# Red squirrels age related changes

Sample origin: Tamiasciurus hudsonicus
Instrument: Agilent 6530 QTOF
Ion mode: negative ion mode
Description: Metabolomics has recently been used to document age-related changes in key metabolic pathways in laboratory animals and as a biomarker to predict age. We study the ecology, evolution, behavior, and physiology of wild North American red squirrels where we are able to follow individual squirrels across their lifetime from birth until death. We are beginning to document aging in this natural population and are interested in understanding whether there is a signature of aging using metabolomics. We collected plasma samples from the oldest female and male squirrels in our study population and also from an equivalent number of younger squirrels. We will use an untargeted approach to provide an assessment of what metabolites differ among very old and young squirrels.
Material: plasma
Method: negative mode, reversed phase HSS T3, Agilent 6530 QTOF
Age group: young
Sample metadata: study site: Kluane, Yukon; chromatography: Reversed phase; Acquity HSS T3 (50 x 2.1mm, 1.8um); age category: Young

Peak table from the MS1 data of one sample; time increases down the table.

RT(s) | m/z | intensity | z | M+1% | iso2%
1117 | 582.273 | 1.1e3 | - | - | -
1117 | 267.115 | 1.0e3 | - | - | -
1117 | 219.848 | 1.8e3 | - | - | -
1117 | 173.926 | 1.1e3 | - | - | -
1117 | 349.202 | 8.0e2 | - | - | -
1118 | 280.625 | 1.0e3 | - | - | -
1118 | 273.831 | 1.0e3 | - | - | -
1119 | 281.864 | 9.9e2 | - | - | -
1119 | 166.924 | 1.1e3 | - | - | -
1120 | 217.866 | 1.7e3 | - | - | -
1121 | 447.133 | 8.2e2 | - | - | -
1121 | 215.165 | 1.9e3 | - | - | -
1122 | 134.892 | 2.1e3 | - | - | -
1123 | 104.955 | 7.9e2 | - | - | -
1125 | 179.841 | 8.4e2 | - | - | -
1125 | 531.309 | 2.0e3 | - | - | -
1125 | 187.874 | 1.1e3 | - | - | -
1125 | 333.194 | 9.5e2 | - | - | -
1125 | 533.305 | 8.8e2 | - | - | -
1126 | 146.936 | 1.1e3 | - | - | -
1126 | 203.882 | 1.0e3 | - | - | -
1127 | 219.849 | 1.4e3 | - | - | -
1127 | 325.124 | 8.8e2 | - | - | -
1128 | 161.047 | 8.0e2 | - | - | -
1128 | 265.852 | 1.6e3 | - | - | -
1129 | 235.923 | 9.0e2 | - | - | -
1130 | 327.217 | 1.8e3 | - | - | -
1130 | 379.225 | 8.9e2 | - | - | -
1131 | 211.918 | 7.9e2 | - | - | -
1132 | 267.849 | 1.2e3 | - | - | -
1132 | 411.231 | 9.0e2 | - | - | -
1132 | 134.864 | 1.6e3 | - | - | -
1133 | 311.143 | 1.3e3 | - | - | -
1133 | 219.846 | 1.4e3 | - | - | -
1133 | 197.810 | 9.0e2 | - | - | -
1134 | 146.939 | 1.1e3 | - | - | -
1134 | 203.884 | 1.2e3 | - | - | -
1134 | 359.245 | 1.0e3 | - | - | -
1134 | 154.999 | 8.8e2 | - | - | -
1136 | 221.843 | 1.1e3 | - | - | -
1136 | 194.077 | 8.5e2 | - | - | -
1136 | 289.121 | 8.1e2 | - | - | -
1137 | 189.870 | 8.2e2 | - | - | -
1138 | 306.918 | 8.5e2 | - | - | -
1139 | 331.249 | 2.7e3 | 1 | 23 | -
1139 | 578.353 | 2.1e3 | 1 | 35 | -
1140 | 136.893 | 1.1e3 | - | - | -
1140 | 281.864 | 1.1e3 | - | - | -
1141 | 266.103 | 2.3e3 | - | - | -
1143 | 146.937 | 1.3e3 | - | - | -
1143 | 594.300 | 9.7e2 | 1 | 42 | -
1144 | 627.282 | 1.5e3 | 1 | 50 | -
1144 | 599.304 | 8.9e2 | 1 | 47 | -
1145 | 609.325 | 2.0e3 | 1 | 38 | -
1145 | 627.288 | 1.5e3 | 1 | 49 | -
1145 | 134.864 | 1.5e3 | - | - | -
1145 | 197.809 | 8.5e2 | - | - | -
1146 | 267.847 | 1.3e3 | - | - | -
1147 | 235.858 | 1.2e3 | - | - | -
1147 | 155.000 | 8.0e2 | - | - | -
1149 | 180.899 | 8.4e2 | - | - | -
1150 | 132.944 | 9.3e2 | - | - | -
1151 | 146.940 | 1.1e3 | - | - | -
1152 | 279.867 | 1.5e3 | - | - | -
1152 | 525.344 | 1.2e3 | 1 | 32 | -
1152 | 280.624 | 8.5e2 | - | - | -
1153 | 387.286 | 2.5e3 | 1 | 25 | -
1153 | 982.991 | 1.1e3 | - | - | -
1153 | 238.932 | 8.9e2 | - | - | -
1153 | 207.929 | 9.2e2 | - | - | -
1154 | 165.895 | 1.1e3 | - | - | -
1154 | 134.864 | 1.5e3 | - | - | -
1155 | 146.936 | 1.3e3 | - | - | -
1155 | 129.974 | 8.7e2 | - | - | -
1155 | 269.839 | 2.1e3 | - | - | -
1156 | 207.934 | 9.8e2 | - | - | -
1157 | 232.915 | 8.2e2 | - | - | -
1157 | 239.067 | 2.4e3 | 1 | 20 | -
1157 | 161.849 | 8.0e2 | - | - | -
1158 | 371.207 | 2.1e3 | 1 | 18 | -
1158 | 136.862 | 8.2e2 | - | - | -
1160 | 267.851 | 1.1e3 | - | - | -
1160 | 211.917 | 9.1e2 | - | - | -
1161 | 271.835 | 1.8e3 | - | - | -
1162 | 311.222 | 2.3e3 | 1 | 20 | -
1162 | 238.929 | 9.7e2 | - | - | -
1162 | 257.175 | 8.4e2 | - | - | -
1163 | 399.202 | 3.2e3 | 1 | 28 | -
1164 | 416.302 | 2.9e3 | 1 | 28 | -
1164 | 310.930 | 8.5e2 | - | - | -
1164 | 287.614 | 8.0e2 | - | - | -
1165 | 473.194 | 2.5e3 | 1 | 28 | -
1165 | 203.885 | 1.2e3 | - | - | -
1166 | 281.865 | 1.1e3 | - | - | -
1166 | 505.206 | 3.2e3 | 1 | 31 | -
1166 | 475.195 | 9.9e2 | - | - | -
1167 | 495.177 | 1.3e3 | 1 | 30 | -
1167 | 267.848 | 1.1e3 | - | - | -
1168 | 315.198 | 7.9e2 | - | - | -
1169 | 251.128 | 1.7e3 | - | - | -
